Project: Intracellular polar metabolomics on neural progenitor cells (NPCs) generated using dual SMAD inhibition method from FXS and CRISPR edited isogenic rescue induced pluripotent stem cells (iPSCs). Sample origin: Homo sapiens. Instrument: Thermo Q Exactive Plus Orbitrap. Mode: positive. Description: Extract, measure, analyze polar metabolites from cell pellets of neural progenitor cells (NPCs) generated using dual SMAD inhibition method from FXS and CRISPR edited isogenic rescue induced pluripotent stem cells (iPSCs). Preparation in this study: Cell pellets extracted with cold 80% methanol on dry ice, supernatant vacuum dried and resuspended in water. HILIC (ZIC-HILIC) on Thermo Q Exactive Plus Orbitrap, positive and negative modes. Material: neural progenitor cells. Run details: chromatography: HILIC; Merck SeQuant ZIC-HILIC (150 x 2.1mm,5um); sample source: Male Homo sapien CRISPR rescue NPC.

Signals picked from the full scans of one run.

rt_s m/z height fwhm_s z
383 194.117 1.3e6 136 -
383 95.061 1.1e6 102 -
384 122.081 8.9e6 36 -
384 104.118 2.0e6 10 -
384 81.045 1.2e6 14 -
384 127.087 1.1e6 39 -
387 72.081 1.2e7 10 1
387 166.072 1.3e6 16 1
388 118.086 3.9e7 19 -
388 122.081 9.2e6 24 -
388 87.092 1.4e6 14 -
388 114.066 1.1e6 84 -
390 88.076 8.5e6 6 -
390 105.102 7.3e6 46 -
390 141.102 1.1e6 44 1
391 113.108 3.0e6 13 -
391 147.113 1.4e6 27 -
391 127.087 1.2e6 39 -
393 115.087 1.2e6 13 -
393 111.092 9.4e5 29 1
394 104.118 2.2e6 14 -
394 126.055 1.3e6 21 -
395 70.066 5.6e6 6 -
398 70.066 1.2e7 7 1
398 125.071 1.6e6 17 -
398 117.068 1.0e6 6 -
401 113.108 2.7e6 7 -
401 156.042 1.6e6 70 -
403 116.071 3.0e8 13 1
403 70.066 1.9e7 7 1
403 117.074 1.8e7 11 1
405 70.066 1.9e7 10 1
405 234.077 2.2e6 23 1
405 168.069 1.6e6 80 -
407 165.055 2.9e6 14 1
408 182.081 9.0e6 14 1
408 138.102 3.8e6 64 -
408 136.076 3.2e6 14 1
408 123.044 1.3e6 14 1
410 126.103 1.3e6 70 1
414 88.076 8.7e6 6 1
414 113.108 3.7e6 19 -
414 118.123 2.5e6 14 1
414 140.118 1.9e6 77 -
414 123.040 1.6e6 33 -
415 125.071 1.7e6 19 -
415 147.113 1.6e6 16 -
415 129.102 1.6e6 99 -
415 87.092 1.5e6 41 -
415 126.055 1.2e6 6 -
417 122.081 1.1e7 63 -
417 224.128 1.9e6 147 1
417 104.071 1.7e6 27 -
417 131.118 1.5e6 19 -
417 144.982 1.0e6 87 -
421 87.044 7.3e6 7 -
421 124.087 2.7e6 87 -
423 88.076 9.3e6 23 -
423 126.103 9.3e5 11 -
424 105.102 8.3e6 34 -
424 104.071 1.6e6 27 -
425 146.117 9.7e7 16 1
425 162.112 9.5e7 14 1
425 147.121 7.6e6 16 1
425 104.107 5.4e6 27 1
425 104.118 2.4e6 40 -
425 123.040 1.7e6 14 1
425 126.055 1.2e6 11 -
427 138.103 2.2e6 9 -
430 88.112 1.2e6 9 -
430 147.022 9.8e5 7 -
431 87.044 8.5e6 9 -
431 127.087 1.0e6 13 -
431 173.092 8.6e5 14 1
434 198.089 3.2e6 11 1
434 303.137 1.6e6 17 1
434 104.118 1.6e6 11 -
434 147.022 1.2e6 9 1
435 100.112 9.1e5 46 1
437 113.107 2.8e6 20 -
437 138.103 2.0e6 13 -
437 88.112 1.5e6 11 1
437 126.055 1.4e6 11 -
437 163.053 1.0e6 47 1
437 130.159 1.0e6 63 -
441 247.057 1.7e6 13 1
443 194.102 2.8e6 74 -
443 113.108 2.7e6 11 -
443 255.101 1.5e6 9 1
443 259.092 1.1e6 10 1
445 205.068 1.3e6 9 -
450 267.137 1.4e6 13 1
450 230.186 1.3e6 11 1
457 223.074 9.0e5 13 1
458 178.071 5.2e6 9 1
460 212.095 4.0e7 26 1
461 88.076 6.9e6 9 -
461 247.140 2.1e6 11 1
463 113.108 2.4e6 14 -
463 126.055 1.4e6 14 -
464 74.097 5.3e6 6 -
464 138.102 2.8e6 16 -
464 126.103 1.3e6 9 -
464 260.171 1.0e6 11 1
464 213.123 8.8e5 21 1
466 234.077 1.7e6 31 1
466 195.080 9.4e5 13 -
467 102.055 6.2e6 7 1
467 104.118 3.2e6 9 -
467 140.118 2.8e6 36 -
467 250.051 1.6e6 14 -
467 195.113 1.1e6 28 -
468 120.066 2.6e7 11 1
468 74.061 6.3e6 11 1
468 113.107 2.4e6 10 -
468 90.055 1.2e6 6 -
470 127.087 1.3e6 33 1
471 156.077 4.2e7 11 1
471 110.071 1.3e7 11 1
471 105.102 8.6e6 19 -
471 74.097 5.3e6 7 -
471 106.086 2.2e6 17 1
471 95.061 1.4e6 33 -
473 104.107 9.6e6 6 -
473 88.076 9.5e6 18 -
473 111.055 3.2e6 10 1
473 152.118 1.1e6 28 -
473 111.092 1.1e6 60 -
473 203.175 9.8e5 28 1
474 129.066 2.5e6 4 -
474 123.040 1.7e6 40 1
475 132.081 3.8e6 13 -
475 83.061 1.7e6 10 -
478 132.077 6.6e8 14 1
478 133.080 2.9e7 14 1
478 104.107 2.5e7 11 -
478 114.066 2.0e7 11 1
478 133.074 7.3e6 13 1
478 113.108 2.7e6 11 -
478 86.097 1.4e6 16 -
478 136.048 1.0e6 11 -
478 227.125 8.8e5 9 -
480 258.110 4.4e7 14 1
480 90.055 2.2e7 11 1
480 280.092 3.7e6 13 1
480 263.146 8.6e5 11 -
481 131.118 4.8e6 6 -
481 84.045 2.1e6 4 -
481 132.070 1.8e6 14 -
483 105.102 8.8e6 18 -
483 83.061 5.0e6 9 1
483 178.071 2.3e6 11 -
483 296.066 1.8e6 14 1
484 129.066 3.3e7 13 1
484 88.076 9.5e6 7 -
484 104.118 3.3e6 7 1
484 87.092 1.9e6 35 -
484 105.111 1.1e6 16 -
487 84.045 3.0e7 6 -
487 348.070 3.9e6 11 1
487 110.027 1.8e6 4 -
487 124.087 1.6e6 13 -
488 169.058 4.3e6 13 1
488 138.102 2.0e6 13 -
490 131.118 2.2e7 16 1
490 171.149 2.3e6 394 1
491 84.045 6.5e7 7 1
491 110.027 5.9e6 11 1
491 130.045 2.3e6 16 -
491 130.054 1.8e6 14 -
491 147.081 1.7e6 14 -
491 102.055 1.5e6 11 -
491 146.081 1.0e6 23 -
491 130.069 9.0e5 7 -
494 130.050 3.3e8 14 1
494 147.076 3.3e8 14 1
494 664.115 1.1e7 14 1
494 171.076 7.4e6 13 1
494 101.071 7.2e6 11 1
494 85.048 4.1e6 13 1
494 148.073 2.5e6 14 1
494 86.060 1.6e6 20 -
494 332.561 1.4e6 16 2
495 84.045 7.7e7 10 1
495 146.092 2.9e6 13 1
495 131.047 1.3e6 14 -
497 123.055 1.1e7 21 -
497 130.056 8.4e5 14 -
498 169.058 3.2e6 7 -
500 133.061 4.6e6 11 1
501 74.097 5.9e6 41 -
501 365.105 4.6e6 9 1
501 113.107 2.8e6 13 -
501 124.087 1.8e6 9 -
502 104.118 2.7e6 7 -
504 190.071 1.1e6 10 1
505 118.086 1.6e7 33 -
505 138.102 2.3e6 14 -
505 250.093 2.0e6 27 1
505 473.119 1.6e6 13 1
508 124.087 1.9e6 6 -
508 361.182 1.7e6 13 1
511 233.059 1.2e6 13 1
512 308.091 1.3e8 13 1
512 179.048 3.4e6 13 1
512 615.174 1.0e6 11 1
512 245.059 1.0e6 11 -
512 127.087 9.0e5 7 -
514 122.081 7.1e6 20 -
514 330.072 6.6e6 17 1
515 88.076 1.0e7 7 1
515 105.102 9.6e6 33 1
515 106.050 3.7e6 8 1
515 104.118 2.6e6 16 -
515 131.118 1.5e6 17 -
515 85.048 1.0e6 6 -
515 346.046 9.2e5 16 -
517 113.107 5.2e6 16 1
517 138.102 1.7e6 34 -
517 87.092 1.6e6 25 -
517 145.133 8.5e5 7 -
518 76.040 2.0e6 13 -
518 329.148 1.6e6 7 -
518 171.076 1.3e6 13 1
519 148.060 1.3e8 11 1
519 118.061 5.9e7 11 1
519 130.050 5.1e7 11 -
519 84.045 2.9e7 8 -
519 399.144 9.8e6 8 1
519 102.055 9.0e6 6 1
519 88.040 8.6e5 21 -
521 216.063 1.6e6 11 -
522 123.055 4.1e6 17 -
522 86.097 3.4e6 7 -
522 301.127 2.3e6 8 -
522 101.035 1.2e6 10 -
524 184.084 2.8e6 16 -
524 184.094 1.4e6 7 -
526 184.073 1.1e9 14 1
526 367.139 9.1e7 14 1
526 125.000 4.8e6 11 -
526 206.055 3.5e6 18 -
526 98.984 1.6e6 14 -
528 262.050 3.0e7 21 1
528 427.105 8.8e6 16 1
528 185.070 4.3e6 13 -
528 378.123 8.6e5 13 -
529 550.205 3.6e6 10 1
529 134.045 1.9e6 16 -
531 184.049 1.9e6 16 -
531 222.029 1.0e6 20 -
532 395.160 1.3e6 18 -
532 389.121 9.3e5 17 -
534 123.040 2.0e6 37 -
536 86.097 7.1e6 14 -
538 88.076 7.4e6 16 -
542 86.097 1.0e7 17 1
542 428.036 3.1e6 13 1
542 113.108 2.2e6 10 -
543 489.114 2.0e6 11 1
545 212.043 9.0e6 11 1
545 138.055 2.4e6 7 1
545 245.113 1.3e6 13 1
545 340.027 8.8e5 20 1
546 608.088 2.9e6 13 1
546 132.077 1.8e6 10 1
548 114.066 2.0e7 11 1
548 104.107 1.7e7 26 1
548 204.086 3.8e6 13 1
548 147.076 1.8e6 21 -
548 126.055 1.3e6 9 -
548 227.125 8.7e5 10 -
549 74.097 6.8e6 30 -
549 140.118 5.8e6 16 -
549 144.065 9.5e5 19 1
552 104.107 1.1e7 9 1
552 113.108 2.5e6 13 -
553 122.081 6.4e6 49 -
553 123.040 2.2e6 33 -
553 138.102 1.5e6 10 -
553 126.055 1.3e6 11 -
556 105.102 8.7e6 9 1
558 104.118 1.3e6 11 -
559 118.086 1.4e7 211 -
559 138.103 1.4e6 9 -
559 87.092 8.4e5 11 -
562 88.076 9.4e6 21 -
562 74.097 6.3e6 19 -
564 113.108 2.2e6 6 -
565 142.026 2.0e7 13 1
565 283.045 3.2e6 10 1
568 147.076 1.2e6 34 -
572 126.055 1.5e6 24 -
578 223.074 4.5e6 11 1
581 74.097 6.4e6 19 -
585 131.118 1.1e7 19 1
585 114.092 4.6e6 19 1
585 324.059 8.7e5 11 1
586 447.067 8.9e5 11 1
588 88.076 3.9e6 6 -
588 113.108 2.2e6 10 -
589 122.081 5.4e6 10 -
589 126.055 1.4e6 11 -
592 104.107 7.0e7 10 1
594 198.027 4.5e6 11 1
595 213.098 1.2e6 56 1
595 584.088 8.7e5 13 1
596 88.076 4.1e6 9 -
596 405.009 3.2e6 13 1
596 422.035 9.2e5 13 -
598 508.003 1.6e7 13 1
598 529.972 7.3e6 13 1
599 570.998 2.0e6 13 1
602 136.062 3.0e7 24 1
602 291.129 1.7e6 11 1
605 164.118 1.9e6 33 -
605 126.055 1.6e6 20 -
606 113.107 2.6e6 24 -
608 706.225 1.4e6 17 -
608 144.048 1.0e6 39 -
609 265.111 6.4e6 37 1
609 88.076 4.5e6 13 -
609 165.102 3.4e6 29 -
609 122.071 2.7e6 39 -
609 618.073 1.7e6 19 -
609 706.081 1.4e6 19 -
611 617.947 2.1e6 17 -
611 705.938 1.2e6 16 -
611 706.368 1.1e6 17 -
612 617.822 1.4e6 17 2
614 305.098 3.5e7 11 1
614 148.060 1.9e7 10 1
614 350.155 1.8e7 13 1
614 84.045 2.4e6 10 1
614 287.087 1.7e6 10 1
614 618.198 1.2e6 20 -
614 427.095 1.1e6 11 1
614 158.045 9.2e5 10 -
615 327.079 5.2e6 11 1
615 88.076 4.9e6 6 -
615 130.050 3.3e6 13 1
615 631.170 1.8e6 10 1
616 90.092 5.0e6 6 -
616 113.108 3.6e6 24 -
616 145.133 1.1e6 6 -
621 175.144 9.3e5 19 1
625 74.097 6.0e6 9 -
625 125.071 1.2e6 93 -
625 141.102 8.4e5 235 -
628 88.076 6.3e6 13 -
628 242.642 1.3e6 16 2
632 74.097 5.5e6 19 -
634 203.150 2.1e6 17 1
635 709.933 5.3e6 20 1
635 710.077 5.0e6 19 -
635 709.647 1.6e6 20 1
635 710.506 1.2e6 20 -
635 621.318 1.1e6 19 -
637 710.220 3.5e6 19 -
637 710.363 2.3e6 17 -
637 828.422 2.0e6 20 -
637 621.443 1.0e6 19 -
638 709.790 3.6e6 22 -
638 828.088 2.9e6 20 1
638 827.921 2.0e6 19 3
638 621.568 8.7e5 20 -
639 827.754 9.0e5 19 1
641 88.076 7.3e6 26 -
644 88.076 7.3e6 7 -
645 613.159 4.2e6 10 1
651 249.071 9.0e5 12 1
654 74.097 5.7e6 13 -
655 104.071 9.7e5 27 -
657 74.097 5.4e6 9 -
658 484.975 3.0e6 13 1
658 506.944 1.1e6 13 1
658 502.002 1.0e6 13 1
658 164.128 9.8e5 22 -
658 547.971 9.5e5 13 1
677 189.160 6.3e6 16 1
678 483.991 1.1e6 13 1
685 88.076 9.5e6 6 -
685 105.102 8.1e6 14 -
685 74.097 6.5e6 22 -
688 125.071 1.1e6 69 -
690 113.108 3.2e6 100 -
700 74.097 5.9e6 25 -
701 88.076 1.1e7 17 -
703 105.102 1.0e7 19 -
706 105.103 8.6e6 7 -
710 405.009 9.5e5 13 1
713 74.097 5.8e6 14 -
716 104.071 1.0e6 68 -
716 523.997 8.7e5 19 1
722 74.097 5.6e6 4 -
723 126.055 1.3e6 69 -
724 74.097 5.9e6 10 -
730 88.076 1.1e7 12 -
736 88.076 1.2e7 6 -
736 104.119 1.4e6 20 1
